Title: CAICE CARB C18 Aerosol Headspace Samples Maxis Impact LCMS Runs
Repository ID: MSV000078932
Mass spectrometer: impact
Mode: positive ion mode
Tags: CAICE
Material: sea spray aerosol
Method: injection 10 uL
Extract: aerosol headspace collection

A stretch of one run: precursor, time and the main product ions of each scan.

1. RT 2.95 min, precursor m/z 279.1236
mass RA
98.972 131
108.069 145
109.069 117
133.076 1000
134.075 140
135.091 202
149.106 114
161.072 519
162.068 124
179.082 363
195.023 118
203.082 125
204.082 114
221.098 142

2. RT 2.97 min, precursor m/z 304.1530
mass RA
133.075 74
134.081 76
145.076 71
158.086 85
159.089 61
169.077 62
200.118 1000
201.118 200
225.100 82
239.124 75
253.122 116
258.162 703
259.169 197
286.157 128

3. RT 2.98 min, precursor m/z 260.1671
mass RA
98.975 125
119.064 50
131.060 152
132.069 361
133.074 80
145.075 103
158.998 44
172.101 58
173.108 67
187.121 51
215.155 313
216.158 59
243.150 1000
244.154 134

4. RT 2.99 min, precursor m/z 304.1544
mass RA
102.992 114
121.036 114
133.075 141
145.073 173
169.080 139
174.101 119
183.093 123
200.119 1000
201.120 244
258.165 409
263.136 242
263.165 117
268.144 166
286.157 105

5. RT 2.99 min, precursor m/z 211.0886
mass RA
114.945 370
120.998 402
130.963 1000
131.952 467
132.959 397
148.951 342
148.973 418
157.077 337
167.059 625
183.076 484
184.092 967
187.001 342
194.077 761
195.077 641

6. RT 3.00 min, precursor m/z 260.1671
mass RA
98.973 1000
117.007 231
132.068 671
133.077 322
135.088 185
137.089 185
145.077 218
158.993 229
169.090 174
185.044 176
189.093 222
215.156 685
243.150 988
244.154 285

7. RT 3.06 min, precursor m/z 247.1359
mass RA
119.061 50
131.061 224
132.068 778
133.073 78
145.077 281
146.083 106
158.085 80
172.100 62
173.106 74
187.125 54
201.140 819
202.144 78
229.136 1000
230.138 213

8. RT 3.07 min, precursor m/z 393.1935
mass RA
131.079 178
165.152 153
169.082 232
169.092 216
187.099 209
191.070 1000
192.070 181
206.056 165
209.076 399
209.116 916
210.119 295
300.056 155
309.055 201
333.157 209

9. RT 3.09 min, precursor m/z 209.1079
mass RA
109.065 303
111.047 343
115.051 287
115.075 320
120.985 298
146.915 320
147.030 337
159.156 393
165.032 309
167.061 506
184.087 1000
191.066 629
194.072 421
196.100 309

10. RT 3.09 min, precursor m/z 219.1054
mass RA
94.934 152
98.974 179
107.024 125
112.991 133
120.047 138
132.068 278
133.078 1000
145.076 302
146.085 142
147.042 128
155.005 133
173.109 201
175.093 118
201.106 194

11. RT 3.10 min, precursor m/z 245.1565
mass RA
119.060 151
131.060 134
132.066 148
145.076 1000
146.083 579
147.093 191
159.098 198
172.099 144
173.107 108
185.113 168
187.124 213
188.120 130
201.138 206
229.130 257

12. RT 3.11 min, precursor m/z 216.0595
mass RA
98.989 244
114.947 294
123.079 192
131.955 244
131.975 164
132.959 1000
133.960 189
139.044 135
142.954 644
150.966 292
156.971 144
167.973 137
173.114 139
173.957 183

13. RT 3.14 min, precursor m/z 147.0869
mass RA
92.050 20
104.048 32
119.060 115
131.060 446
132.069 1000
133.071 93

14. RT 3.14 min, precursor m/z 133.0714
mass RA
58.025 127
67.945 105
82.999 157
89.862 134
90.002 149
92.049 1000
93.049 314
104.045 138
105.067 190
118.052 429
131.060 299

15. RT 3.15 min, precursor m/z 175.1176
mass RA
90.068 20
104.044 25
119.061 47
131.061 265
132.068 1000
133.073 126
145.076 188
146.083 57
159.092 25
161.126 22
173.110 36

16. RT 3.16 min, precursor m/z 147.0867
mass RA
104.047 40
119.059 92
131.060 491
132.068 1000
133.072 85

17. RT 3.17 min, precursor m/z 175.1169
mass RA
91.052 21
98.975 29
104.049 51
119.059 34
120.064 40
131.060 263
132.069 1000
133.072 80
134.076 23
145.076 150
146.082 49
157.076 28
159.091 27
173.112 22

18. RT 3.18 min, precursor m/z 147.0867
mass RA
104.049 21
119.060 86
131.061 410
132.068 1000
133.071 60

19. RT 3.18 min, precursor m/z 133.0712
mass RA
48.071 193
48.959 193
61.015 175
92.047 1000
93.052 171
96.995 186
98.898 179
104.048 164
106.074 203
108.849 168
118.055 264
120.889 150
126.965 129
131.058 957

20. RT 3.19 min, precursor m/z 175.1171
mass RA
75.086 22
76.944 21
92.046 32
94.980 21
98.974 37
119.061 65
124.991 25
129.043 52
131.060 280
132.069 1000
133.073 119
145.077 171
146.082 79
157.078 52

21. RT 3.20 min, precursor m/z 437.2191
mass RA
120.060 480
169.054 488
202.141 471
207.099 455
215.073 618
224.018 447
227.034 471
253.144 650
267.120 1000
291.873 447
300.146 512
331.247 488
357.183 455
377.105 447

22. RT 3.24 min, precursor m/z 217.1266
mass RA
98.975 419
114.948 189
119.059 991
131.060 305
132.067 194
132.958 1000
134.011 200
134.953 167
135.008 192
142.953 394
145.080 160
155.973 223
174.105 165
199.119 198

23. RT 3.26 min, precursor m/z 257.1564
mass RA
98.974 396
131.060 1000
132.068 742
132.958 150
133.073 225
142.953 353
145.075 205
158.086 143
170.084 143
171.094 188
177.015 169
187.125 561
199.132 148
255.148 237

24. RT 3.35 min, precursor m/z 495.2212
mass RA
110.996 450
143.090 527
173.083 442
231.137 395
234.115 411
236.960 527
246.117 465
253.146 426
265.065 442
267.123 891
304.076 403
437.242 1000
438.217 612
438.244 589

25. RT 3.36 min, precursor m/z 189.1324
mass RA
103.056 26
119.060 88
120.066 28
131.060 311
132.069 1000
132.956 30
133.072 87
145.076 286
146.083 54
149.087 33
155.064 31
157.078 26
159.094 78
177.099 30

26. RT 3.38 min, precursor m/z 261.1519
mass RA
119.060 20
131.061 126
132.069 537
133.074 73
145.076 210
146.081 53
158.083 23
159.090 33
173.109 30
215.156 482
216.159 58
243.151 1000
244.154 159
245.156 21

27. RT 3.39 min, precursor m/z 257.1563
mass RA
98.974 130
131.061 777
132.068 1000
132.958 120
133.073 215
145.076 287
146.082 102
170.084 144
171.092 211
187.122 199
199.124 314
215.155 130
239.154 88
243.150 163

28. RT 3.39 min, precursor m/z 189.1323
mass RA
104.952 96
108.079 158
119.059 143
131.060 249
132.068 1000
133.069 166
142.957 119
143.062 236
144.065 137
145.077 352
150.092 176
157.082 98
159.096 163
173.109 129

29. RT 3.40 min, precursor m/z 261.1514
mass RA
98.974 50
131.060 140
132.068 519
133.073 104
145.076 255
146.080 76
159.092 64
172.099 43
173.107 52
187.122 38
215.155 596
216.158 91
243.151 1000
244.153 170

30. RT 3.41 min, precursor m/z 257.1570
mass RA
98.977 169
131.061 744
132.068 1000
132.956 169
133.076 141
145.075 270
157.074 144
171.091 141
183.089 122
187.124 199
199.124 312
215.157 145
239.156 110
243.156 114

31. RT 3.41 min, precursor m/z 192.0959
mass RA
106.064 168
107.071 329
108.080 353
109.085 41
117.056 33
130.063 29
131.072 31
132.081 50
134.061 507
135.063 52
149.084 747
150.092 1000
151.093 100
174.092 116

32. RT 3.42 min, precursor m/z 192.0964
mass RA
106.065 206
107.072 409
108.080 424
109.082 49
117.057 30
132.081 68
134.061 726
135.064 69
148.077 62
149.084 524
150.092 1000
151.095 114
174.092 107
181.073 34

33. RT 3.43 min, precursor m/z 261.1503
mass RA
98.974 1000
99.973 211
131.060 175
132.068 458
133.074 223
145.077 375
146.081 116
158.994 135
172.102 117
215.158 222
225.112 115
243.151 797
244.187 113
259.172 160

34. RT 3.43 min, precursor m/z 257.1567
mass RA
98.972 789
119.063 472
131.060 643
132.068 744
132.957 1000
142.953 541
145.073 496
146.087 370
150.968 549
151.984 403
156.140 350
161.063 386
173.962 447
185.175 317

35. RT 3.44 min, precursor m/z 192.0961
mass RA
106.065 262
107.073 441
108.080 468
109.086 50
120.082 53
132.081 51
132.957 49
134.060 669
135.064 53
148.077 58
149.085 664
150.092 1000
151.095 149
174.092 169

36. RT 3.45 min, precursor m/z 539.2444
mass RA
219.170 462
240.068 504
251.052 718
265.029 496
294.142 453
324.249 445
344.069 487
386.947 445
390.043 487
390.177 496
438.196 479
480.188 504
481.255 1000
483.270 445

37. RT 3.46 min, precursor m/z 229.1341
mass RA
94.012 719
109.089 697
114.047 910
123.082 854
132.959 641
133.076 876
134.943 697
143.060 641
159.096 888
174.991 641
177.120 719
183.092 944
185.978 630
193.073 1000

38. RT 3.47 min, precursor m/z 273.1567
mass RA
119.059 352
132.958 666
133.960 255
142.954 348
145.078 379
146.084 411
159.092 300
165.092 314
165.110 262
168.104 252
173.961 300
229.171 1000
257.170 904
271.150 324

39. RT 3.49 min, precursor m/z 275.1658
mass RA
131.074 109
132.958 129
139.068 113
145.075 117
146.084 243
147.090 141
159.093 157
160.097 101
173.962 107
215.152 79
229.170 222
257.167 1000
258.168 245
273.169 222

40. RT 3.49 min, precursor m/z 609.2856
mass RA
72.911 710
133.092 1000
163.109 724
214.994 695
216.086 739
251.146 710
339.206 739
353.094 782
411.967 840
413.655 811
445.069 710
463.108 753
497.076 811
545.601 797

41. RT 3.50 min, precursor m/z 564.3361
mass RA
131.069 306
133.087 1000
161.071 128
175.096 145
177.113 213
200.142 139
221.145 211
265.171 137
310.995 178
353.207 184
378.973 161
524.097 126
547.322 317
547.360 188

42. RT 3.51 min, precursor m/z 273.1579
mass RA
114.952 195
131.059 231
132.957 665
145.075 376
146.083 640
159.049 208
159.092 226
173.959 274
183.094 221
191.975 213
229.172 432
257.167 1000
258.163 228
271.179 366

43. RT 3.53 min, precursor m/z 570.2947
mass RA
146.079 825
163.145 858
255.098 858
287.146 858
305.089 921
317.165 1000
319.120 841
346.049 969
348.164 905
350.819 969
360.060 969
364.956 889
433.922 937
511.144 921

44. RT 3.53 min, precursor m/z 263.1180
mass RA
100.979 54
104.048 120
114.072 54
119.056 71
131.061 1000
132.064 67
133.073 71
143.046 49
145.075 325
146.082 110
161.071 57
219.152 49
261.161 58
261.199 76

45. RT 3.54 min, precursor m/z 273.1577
mass RA
114.942 789
131.060 789
132.958 774
142.960 606
146.085 1000
147.088 606
151.192 500
173.962 732
189.103 500
191.971 838
197.053 584
199.083 697
201.138 676
271.182 514

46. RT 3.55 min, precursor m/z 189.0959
mass RA
119.066 217
129.056 244
131.058 225
132.070 422
134.056 242
142.955 355
143.062 439
145.076 230
146.080 244
150.089 279
159.093 1000
160.092 242
171.096 516
174.093 252

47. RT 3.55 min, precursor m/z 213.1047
mass RA
90.946 178
107.085 178
114.950 229
130.957 247
131.061 134
132.958 1000
136.082 147
142.954 517
149.961 136
150.969 174
155.071 149
156.077 165
173.968 178
211.094 319

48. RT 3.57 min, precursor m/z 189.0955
mass RA
98.972 454
119.058 395
132.067 921
133.075 441
142.952 598
143.014 434
145.077 960
150.092 618
156.100 395
159.053 414
159.089 1000
175.003 632
176.018 487
176.964 401

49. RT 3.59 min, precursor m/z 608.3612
mass RA
131.069 190
133.084 1000
177.111 654
193.106 176
194.119 176
220.871 183
309.185 200
353.199 285
364.978 186
409.109 183
415.252 186
477.198 183
504.281 186
591.367 237

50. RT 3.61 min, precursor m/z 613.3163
mass RA
199.068 651
209.048 663
215.068 1000
251.120 711
271.072 687
295.058 759
299.111 783
381.982 651
421.473 699
428.483 735
443.097 675
509.288 711
522.936 747
580.155 771

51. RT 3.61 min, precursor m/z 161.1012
mass RA
91.039 95
98.975 100
102.030 95
118.044 95
119.057 295
130.038 86
131.061 271
132.068 1000
133.037 102
133.074 240
145.076 601
146.085 628
157.070 82
159.092 86

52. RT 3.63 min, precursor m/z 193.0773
mass RA
106.062 287
107.072 466
108.079 399
131.019 242
132.098 251
134.059 1000
137.084 247
142.951 480
149.087 776
150.092 632
150.965 251
151.095 413
158.932 309
170.041 265

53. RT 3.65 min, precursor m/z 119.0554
mass RA
92.047 1000
93.052 355
103.036 164

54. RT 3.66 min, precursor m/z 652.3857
mass RA
133.086 1000
134.089 290
169.104 187
175.096 197
177.115 548
179.784 174
227.025 177
250.148 174
265.162 261
270.064 174
449.144 261
473.526 181
635.391 181
636.388 190

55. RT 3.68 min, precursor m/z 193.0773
mass RA
69.028 155
106.061 268
107.069 215
108.079 343
131.063 215
132.955 231
132.973 145
134.061 549
142.955 193
147.103 153
149.083 383
150.092 1000
152.069 163
156.824 153

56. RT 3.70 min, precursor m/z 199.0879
mass RA
63.932 161
98.975 1000
105.072 212
119.016 290
124.082 148
128.988 148
130.044 153
131.061 151
132.070 175
138.962 159
145.019 151
157.082 188
167.051 151
175.989 180

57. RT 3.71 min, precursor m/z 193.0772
mass RA
106.063 239
108.080 200
109.060 150
125.997 176
129.020 295
132.960 158
134.061 384
148.083 187
149.086 1000
150.093 768
151.966 145
166.017 145
174.096 150
183.071 142

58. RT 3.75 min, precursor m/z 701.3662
mass RA
153.091 839
178.129 968
195.151 1000
281.049 871
322.089 855
337.151 823
379.151 903
419.060 839
425.127 823
459.073 855
490.994 839
500.980 823
575.500 855
627.940 855

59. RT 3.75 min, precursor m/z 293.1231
mass RA
100.126 91
119.085 91
132.068 140
145.076 110
159.053 110
165.022 91
195.223 85
209.931 91
211.071 144
246.090 119
247.100 1000
248.101 186
249.111 87
273.159 193

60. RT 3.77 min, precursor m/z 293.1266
mass RA
107.086 47
119.058 112
132.959 96
142.133 44
159.064 46
171.107 43
176.112 60
209.943 45
218.798 44
220.088 93
245.077 53
247.099 1000
248.102 450
291.152 44

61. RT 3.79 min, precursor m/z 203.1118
mass RA
100.983 138
118.065 235
120.040 120
133.075 316
143.063 379
143.090 160
144.066 185
145.076 150
157.075 722
159.093 556
160.097 146
177.130 126
185.109 1000
186.113 231

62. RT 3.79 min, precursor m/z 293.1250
mass RA
102.029 78
106.070 66
119.062 66
123.081 87
129.046 135
132.959 81
149.099 61
167.923 78
176.103 81
178.124 64
193.159 69
247.101 1000
248.100 343
276.108 76

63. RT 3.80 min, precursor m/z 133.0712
mass RA
65.905 179
68.011 185
89.947 141
91.044 159
92.049 986
93.060 182
94.129 147
104.046 173
106.066 283
107.996 141
118.050 553
119.051 277
123.046 141
131.060 1000

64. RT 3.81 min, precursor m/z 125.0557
mass RA
81.032 80
91.041 313
92.055 86
94.067 78
104.048 211
104.066 135
105.051 73
117.044 93
118.053 1000
119.053 44

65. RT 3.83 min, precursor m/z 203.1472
mass RA
104.051 125
118.068 135
131.058 563
131.958 133
132.069 1000
133.074 262
143.059 258
144.064 223
145.077 451
146.086 305
159.091 307
169.079 197
170.080 172
185.105 483

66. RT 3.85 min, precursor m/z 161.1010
mass RA
80.979 107
98.978 93
103.039 91
112.013 97
117.055 136
118.054 128
119.060 194
127.996 94
131.061 458
132.068 1000
145.075 407
146.083 327
146.113 99
157.076 145

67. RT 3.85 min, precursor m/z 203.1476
mass RA
98.973 291
120.068 254
131.059 283
132.068 1000
133.075 311
143.062 268
144.064 259
145.077 804
146.085 380
159.093 257
169.070 375
170.082 334
185.105 651
185.125 222

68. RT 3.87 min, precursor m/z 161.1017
mass RA
99.949 83
103.056 96
104.045 81
108.113 97
108.130 100
116.990 89
119.062 86
131.060 208
132.069 1000
136.996 86
143.067 96
145.076 708
146.084 381
157.078 136

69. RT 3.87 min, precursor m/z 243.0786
mass RA
98.973 399
123.080 326
130.064 281
145.072 210
157.063 171
168.037 134
169.088 271
170.071 234
172.088 687
183.095 177
198.067 1000
199.077 318
200.080 242
216.084 352

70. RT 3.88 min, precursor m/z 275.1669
mass RA
131.061 104
132.068 471
133.073 54
145.076 158
146.084 44
159.093 41
173.106 32
201.138 25
215.156 440
216.159 63
243.152 1000
244.154 181
245.159 23

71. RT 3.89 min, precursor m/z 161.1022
mass RA
98.975 107
102.039 105
109.937 86
118.052 102
119.060 198
120.040 82
131.059 635
132.068 1000
133.072 216
134.035 91
139.007 89
145.075 814
146.082 258
159.091 93

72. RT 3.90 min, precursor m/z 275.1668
mass RA
131.060 107
132.068 422
133.071 69
145.077 122
146.081 43
159.093 56
172.098 24
173.109 32
187.125 25
201.142 31
215.155 489
216.158 99
243.151 1000
244.154 138

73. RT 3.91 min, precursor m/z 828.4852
mass RA
133.085 1000
156.157 309
175.046 339
176.102 327
191.078 387
221.136 333
238.999 309
257.721 327
361.053 333
396.039 321
451.934 387
485.285 309
539.061 327
811.476 411

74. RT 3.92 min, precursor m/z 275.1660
mass RA
131.060 123
132.068 362
132.956 73
142.953 90
145.078 208
146.085 55
159.091 92
172.097 71
173.970 83
215.156 379
216.156 89
243.151 1000
244.155 280
245.153 48

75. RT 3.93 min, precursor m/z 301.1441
mass RA
119.060 64
123.080 202
165.092 458
183.091 149
184.100 101
197.108 107
199.122 114
223.123 101
224.128 50
225.103 620
226.108 211
241.136 154
283.146 1000
284.149 176

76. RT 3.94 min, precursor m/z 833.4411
mass RA
125.101 706
258.095 680
271.088 718
327.087 680
373.027 756
384.813 628
477.972 680
480.680 628
492.833 808
519.028 693
523.159 680
539.980 654
550.110 641
642.192 1000

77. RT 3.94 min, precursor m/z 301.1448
mass RA
123.082 224
133.076 182
165.092 705
166.095 108
183.092 184
197.108 154
199.123 109
223.123 178
225.103 1000
226.110 239
241.133 219
265.133 117
283.145 736
284.149 117

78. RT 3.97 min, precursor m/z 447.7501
mass RA
102.068 370
122.059 195
133.084 1000
155.096 387
174.076 226
177.115 539
196.083 384
197.089 222
221.137 256
240.106 266
391.212 252
394.683 239
425.705 199
447.746 414

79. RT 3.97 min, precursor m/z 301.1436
mass RA
98.972 362
123.080 297
133.077 728
149.021 362
165.093 564
171.009 210
197.109 294
198.115 272
199.122 218
225.104 976
226.106 362
241.135 278
265.132 237
283.146 1000

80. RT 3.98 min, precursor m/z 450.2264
mass RA
133.085 1000
140.076 366
166.099 445
173.104 360
179.987 396
201.044 396
250.960 372
253.103 372
263.130 463
265.106 518
305.068 378
315.157 445
363.140 409
447.232 427

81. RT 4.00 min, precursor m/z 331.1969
mass RA
91.881 476
98.976 643
112.086 524
119.062 746
123.079 460
132.957 699
133.076 611
141.117 556
166.078 460
174.107 468
183.114 508
186.989 492
234.112 460
329.199 1000

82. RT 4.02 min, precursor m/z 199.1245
mass RA
93.071 138
98.975 1000
99.046 143
102.967 122
115.060 135
116.969 191
116.994 138
130.077 130
145.076 122
158.094 145
166.027 135
183.084 125
187.072 128
191.116 128

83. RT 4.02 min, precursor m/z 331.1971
mass RA
56.021 268
140.106 349
145.079 584
149.126 268
170.090 263
171.989 301
188.006 297
190.081 311
191.974 277
211.018 268
215.119 263
264.162 273
313.158 397
329.203 1000

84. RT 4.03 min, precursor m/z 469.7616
mass RA
121.101 615
133.085 1000
142.031 581
144.079 820
155.096 624
166.088 769
177.114 658
187.104 504
188.074 521
210.043 581
274.080 556
282.003 641
370.033 880
409.187 521

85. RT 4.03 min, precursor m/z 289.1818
mass RA
131.064 85
133.075 80
145.075 185
146.083 326
159.091 165
165.124 53
173.109 70
184.166 87
229.172 288
247.097 126
257.164 1000
258.170 193
271.225 57
287.212 303

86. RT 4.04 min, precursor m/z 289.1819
mass RA
98.974 72
145.076 232
146.084 340
147.088 149
159.093 201
161.101 75
173.106 103
215.158 89
229.171 251
247.100 96
257.167 1000
258.167 214
259.169 118
287.215 161

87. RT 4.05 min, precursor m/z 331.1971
mass RA
131.060 1000
133.072 755
137.100 551
158.830 551
167.131 551
187.112 704
195.048 592
208.946 571
267.152 561
277.848 633
311.197 561
311.303 633
329.142 1000
329.204 960

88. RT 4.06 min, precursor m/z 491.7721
mass RA
102.065 604
133.083 529
134.089 450
134.104 298
144.080 950
169.089 322
177.113 1000
221.135 405
264.141 269
265.187 310
268.019 264
275.129 260
371.101 260
417.238 331

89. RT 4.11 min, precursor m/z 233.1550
mass RA
119.061 84
131.062 248
132.068 792
132.955 64
133.074 145
145.077 218
152.069 52
157.075 80
158.082 52
159.090 89
171.094 103
172.097 123
215.155 1000
216.159 183

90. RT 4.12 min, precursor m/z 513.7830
mass RA
147.092 597
166.086 782
170.064 532
177.111 677
193.001 548
208.053 557
221.139 573
267.120 1000
268.116 508
271.086 573
283.070 613
283.107 742
291.119 508
319.148 564

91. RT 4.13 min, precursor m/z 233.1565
mass RA
114.949 81
131.060 654
132.068 1000
132.957 251
133.075 199
145.077 265
146.079 107
158.085 102
171.090 193
172.099 176
173.112 107
185.105 83
215.154 907
216.160 156
